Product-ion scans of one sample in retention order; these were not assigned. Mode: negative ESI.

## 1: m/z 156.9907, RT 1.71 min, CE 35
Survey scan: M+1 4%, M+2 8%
             Ion m/z    RelativeIntensity
              59.014                  100

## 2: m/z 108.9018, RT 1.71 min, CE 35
             Ion m/z    RelativeIntensity
              50.790                   14
              52.862                   16
              65.272                   14
              72.044                   14
              73.948                   14
              74.204                   12
             108.902                  100

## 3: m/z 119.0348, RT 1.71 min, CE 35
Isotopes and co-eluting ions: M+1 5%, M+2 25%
             Ion m/z    RelativeIntensity
              59.014                  100

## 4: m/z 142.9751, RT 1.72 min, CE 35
             Ion m/z    RelativeIntensity
              55.053                    5
              59.014                  100
              63.026                    4
             110.013                    4

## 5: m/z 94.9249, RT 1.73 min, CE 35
             Ion m/z    RelativeIntensity
              71.003                   43
              79.957                  100
              94.925                   99

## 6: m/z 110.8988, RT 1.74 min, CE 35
             Ion m/z    RelativeIntensity
              56.976                   21
              67.030                   41
              68.014                   70
              68.917                   20
             110.899                  100

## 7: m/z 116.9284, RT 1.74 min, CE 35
             Ion m/z    RelativeIntensity
              59.013                   10
              99.925                  100
             116.928                   68

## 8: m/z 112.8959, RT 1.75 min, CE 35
             Ion m/z    RelativeIntensity
              58.620                   81
              58.754                   74
              65.599                   74
              66.368                   70
              93.605                   91
             108.651                   92
             109.936                   87
             112.896                  100

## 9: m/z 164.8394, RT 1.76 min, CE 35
             Ion m/z    RelativeIntensity
              82.106                   22
             121.029                  100
             137.131                   20
             153.142                   23
             164.837                   97

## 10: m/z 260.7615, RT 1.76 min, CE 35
             Ion m/z    RelativeIntensity
              59.013                    8
             108.901                   20
             110.899                  100
             112.896                   17
             127.123                   11
             197.893                    8

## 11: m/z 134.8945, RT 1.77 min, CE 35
             Ion m/z    RelativeIntensity
              59.013                    2
              99.925                   39
             134.894                  100

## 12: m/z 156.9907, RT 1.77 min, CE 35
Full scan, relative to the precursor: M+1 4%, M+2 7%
             Ion m/z    RelativeIntensity
              59.014                  100

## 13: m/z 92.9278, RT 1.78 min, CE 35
             Ion m/z    RelativeIntensity
              56.162                   31
              82.288                   34
              88.025                   30
              92.927                  100

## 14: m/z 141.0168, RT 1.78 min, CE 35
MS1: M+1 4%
             Ion m/z    RelativeIntensity
              59.014                  100
              70.946                    4

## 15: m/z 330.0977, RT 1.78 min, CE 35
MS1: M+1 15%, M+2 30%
             Ion m/z    RelativeIntensity
              75.002                    9
             108.902                  100
             229.229                    9
             269.725                    9
             290.247                    8

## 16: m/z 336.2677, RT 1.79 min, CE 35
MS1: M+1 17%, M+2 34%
             Ion m/z    RelativeIntensity
              88.039                   20
             110.899                  100
             112.896                   39
             197.944                   14
             313.663                   15

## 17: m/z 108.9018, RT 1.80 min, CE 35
             Ion m/z    RelativeIntensity
              59.669                   10
              60.091                   12
              67.699                   15
              71.865                   12
              95.266                   10
             108.902                  100

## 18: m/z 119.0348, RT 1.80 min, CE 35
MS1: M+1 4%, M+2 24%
             Ion m/z    RelativeIntensity
              59.014                  100

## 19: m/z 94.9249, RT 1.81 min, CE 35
             Ion m/z    RelativeIntensity
              60.016                   94
              79.097                   81
              88.869                   86
              94.924                  100

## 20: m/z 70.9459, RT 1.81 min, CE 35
             Ion m/z    RelativeIntensity
              57.072                  100

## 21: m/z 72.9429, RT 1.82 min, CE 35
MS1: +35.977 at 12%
             Ion m/z    RelativeIntensity
              52.499                   90
              58.295                   83
              60.372                   88
              66.956                  100
              67.484                  100

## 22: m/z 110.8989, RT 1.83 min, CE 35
             Ion m/z    RelativeIntensity
              67.030                   38
              68.014                   46
              72.941                   21
              92.061                   20
             110.898                  100

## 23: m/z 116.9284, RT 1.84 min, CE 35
             Ion m/z    RelativeIntensity
              59.013                   14
              69.940                    5
              75.008                    5
              99.925                  100
             116.928                   74

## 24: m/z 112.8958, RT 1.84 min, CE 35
             Ion m/z    RelativeIntensity
              60.015                   50
              68.995                  100
              98.936                   53
             108.090                   57

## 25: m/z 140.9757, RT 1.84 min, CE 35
             Ion m/z    RelativeIntensity
              59.014                  100
              70.946                   10
              72.035                    3
             102.719                    3
             127.756                    3
             138.377                    3

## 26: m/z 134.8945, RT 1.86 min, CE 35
             Ion m/z    RelativeIntensity
              59.014                    2
              99.925                   48
             134.894                  100

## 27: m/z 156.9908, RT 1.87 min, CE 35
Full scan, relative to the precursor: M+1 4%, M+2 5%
             Ion m/z    RelativeIntensity
              59.014                  100

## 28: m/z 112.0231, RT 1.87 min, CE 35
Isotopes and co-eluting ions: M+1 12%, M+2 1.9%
             Ion m/z    RelativeIntensity
              79.905                   20
             107.942                   24
             110.054                   22
             112.023                  100

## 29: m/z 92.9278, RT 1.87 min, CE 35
             Ion m/z    RelativeIntensity
              59.073                   64
              60.626                   82
              65.005                   66
              74.464                   71
              88.554                   73
              92.928                  100

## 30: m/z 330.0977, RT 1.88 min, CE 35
             Ion m/z    RelativeIntensity
              70.946                   63
              72.943                   59
              87.972                   53
              89.969                   37
             108.901                  100
             125.946                   23
             140.975                   24
             142.972                   26
             222.158                   18
             328.090                   18

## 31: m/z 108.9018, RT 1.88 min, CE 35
             Ion m/z    RelativeIntensity
              51.098                   17
              51.573                   21
              52.852                   19
              61.631                   18
              62.645                   19
              68.003                   20
              96.541                   17
             108.902                  100

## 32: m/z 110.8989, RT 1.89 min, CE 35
             Ion m/z    RelativeIntensity
              53.980                   18
              67.030                   36
              68.014                   35
              74.007                   17
              83.070                   21
             103.123                   18
             110.899                  100

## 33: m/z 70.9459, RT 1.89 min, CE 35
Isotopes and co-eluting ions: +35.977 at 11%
             Ion m/z    RelativeIntensity
              51.221                   80
              55.567                   83
              63.202                  100
              66.360                   81
              66.421                   85
              67.379                   82

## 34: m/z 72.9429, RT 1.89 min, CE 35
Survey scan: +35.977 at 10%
             Ion m/z    RelativeIntensity
              60.207                  100

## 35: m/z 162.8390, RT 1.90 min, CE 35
             Ion m/z    RelativeIntensity
              95.924                   13
             115.966                   15
             116.152                   14
             162.838                  100

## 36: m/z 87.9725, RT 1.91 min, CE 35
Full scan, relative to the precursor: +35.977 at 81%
             Ion m/z    RelativeIntensity
              50.303                   98
              59.419                   87
              60.607                   94
              66.306                   95
              69.497                   80
              71.460                   85
              71.824                   88
              83.646                  100

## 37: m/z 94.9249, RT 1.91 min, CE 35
             Ion m/z    RelativeIntensity
              59.013                  100
              76.872                   60
              83.983                   52
              94.925                   92

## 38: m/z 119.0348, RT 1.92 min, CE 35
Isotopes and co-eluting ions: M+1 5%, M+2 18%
             Ion m/z    RelativeIntensity
              59.014                  100

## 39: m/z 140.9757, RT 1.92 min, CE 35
             Ion m/z    RelativeIntensity
              59.014                  100
              69.082                    6
              70.946                   13
              73.016                    5
              81.946                    5
              89.946                    5

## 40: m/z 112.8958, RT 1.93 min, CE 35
             Ion m/z    RelativeIntensity
              68.995                  100
              93.953                   50
              99.052                   47
             108.988                   45

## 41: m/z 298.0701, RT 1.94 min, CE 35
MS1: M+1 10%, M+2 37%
             Ion m/z    RelativeIntensity
              52.115                   82
              52.693                   91
              54.404                   85
              80.263                  100
             117.683                   97
             142.580                   88
             224.258                   95
             257.547                   87

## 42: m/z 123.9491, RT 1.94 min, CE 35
             Ion m/z    RelativeIntensity
              54.751                   87
              57.241                   76
              59.966                  100
              65.948                   81
              73.841                   84
              75.201                   84
              76.572                   82
              76.914                   89
              87.153                   90
              94.277                   86

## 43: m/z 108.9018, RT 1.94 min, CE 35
             Ion m/z    RelativeIntensity
              51.137                   14
              52.361                   14
              52.861                   17
              92.710                   15
              94.897                   15
             108.902                  100

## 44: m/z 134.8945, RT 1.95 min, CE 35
             Ion m/z    RelativeIntensity
              59.013                    2
              97.931                    2
              99.925                   53
             107.050                    2
             134.894                  100

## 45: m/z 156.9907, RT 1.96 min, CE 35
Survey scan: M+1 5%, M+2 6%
             Ion m/z    RelativeIntensity
              59.014                  100

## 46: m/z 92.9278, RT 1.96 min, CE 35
             Ion m/z    RelativeIntensity
              53.467                   47
              59.013                   70
              63.626                   51
              72.793                   47
              74.221                   47
              77.357                   46
              85.602                   46
              92.928                  100

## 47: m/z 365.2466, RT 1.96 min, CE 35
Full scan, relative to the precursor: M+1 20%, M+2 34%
             Ion m/z    RelativeIntensity
              51.060                   68
              88.069                   75
              92.121                   71
             109.146                   74
             119.082                   67
             129.941                   66
             134.155                   65
             146.177                   86
             182.812                  100
             182.820                   82

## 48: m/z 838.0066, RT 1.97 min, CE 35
             Ion m/z    RelativeIntensity
              70.946                   76
              72.943                   65
              87.972                   72
              89.969                   54
             125.946                   56
             140.975                  100
             142.972                   68
             195.976                   49
             409.986                   57
             463.654                   49

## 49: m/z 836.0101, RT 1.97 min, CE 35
             Ion m/z    RelativeIntensity
              70.946                   90
              72.943                   65
              87.972                   91
             123.949                   60
             125.946                   57
             140.975                  100
             142.972                   86
             195.976                   50
             408.988                   50
             462.990                   54

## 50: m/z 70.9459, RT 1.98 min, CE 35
             Ion m/z    RelativeIntensity
              51.569                   72
              62.104                   85
              62.780                  100
              63.093                   97
              63.692                   92

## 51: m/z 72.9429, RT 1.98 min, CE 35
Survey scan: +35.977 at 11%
             Ion m/z    RelativeIntensity
              56.201                   88
              58.003                   89
              63.238                  100
              65.958                   94

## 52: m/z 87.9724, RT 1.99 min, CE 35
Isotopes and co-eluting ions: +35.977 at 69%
             Ion m/z    RelativeIntensity
              55.416                   87
              61.826                   99
              67.845                   97
              72.120                  100

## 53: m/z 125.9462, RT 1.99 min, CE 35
             Ion m/z    RelativeIntensity
              52.216                   39
              52.968                   40
              53.511                   41
              67.608                   40
              68.995                  100
              74.138                   46
              82.356                   42
             101.578                   40
             122.115                   49

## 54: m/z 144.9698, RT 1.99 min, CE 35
             Ion m/z    RelativeIntensity
              54.393                   82
              55.739                   90
              64.182                  100
              66.318                   88
              69.340                   82
              89.032                   91

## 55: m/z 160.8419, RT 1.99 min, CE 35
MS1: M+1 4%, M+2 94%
             Ion m/z    RelativeIntensity
              71.013                   47
              87.008                   37
              99.008                   53
             160.842                  100

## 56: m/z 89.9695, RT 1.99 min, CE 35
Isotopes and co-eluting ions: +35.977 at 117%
             Ion m/z    RelativeIntensity
              50.322                   92
              50.351                   90
              50.659                   87
              76.417                  100

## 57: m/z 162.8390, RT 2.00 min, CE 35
             Ion m/z    RelativeIntensity
              51.782                   15
              51.794                   15
              53.545                   17
              65.199                   16
              84.829                   14
              88.172                   15
             140.444                   15
             158.544                   15
             162.838                  100

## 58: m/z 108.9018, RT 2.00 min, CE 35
             Ion m/z    RelativeIntensity
              56.849                   21
              62.589                   21
              68.679                   21
              69.381                   20
              69.694                   20
              82.542                   19
              84.224                   20
              84.655                   21
              94.209                   21
             108.902                  100

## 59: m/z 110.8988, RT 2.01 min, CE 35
             Ion m/z    RelativeIntensity
              52.983                   24
              66.034                   26
              88.114                   23
             110.899                  100

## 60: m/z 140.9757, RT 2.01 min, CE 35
             Ion m/z    RelativeIntensity
              55.068                    6
              59.014                  100
              70.946                   28
             112.029                    5

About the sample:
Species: Vibrio cholerae
Acquired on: Thermo Fusion Orbitrap
Sample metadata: method: hilic neg; strain: N16961 background; material: bacterial cells
Title: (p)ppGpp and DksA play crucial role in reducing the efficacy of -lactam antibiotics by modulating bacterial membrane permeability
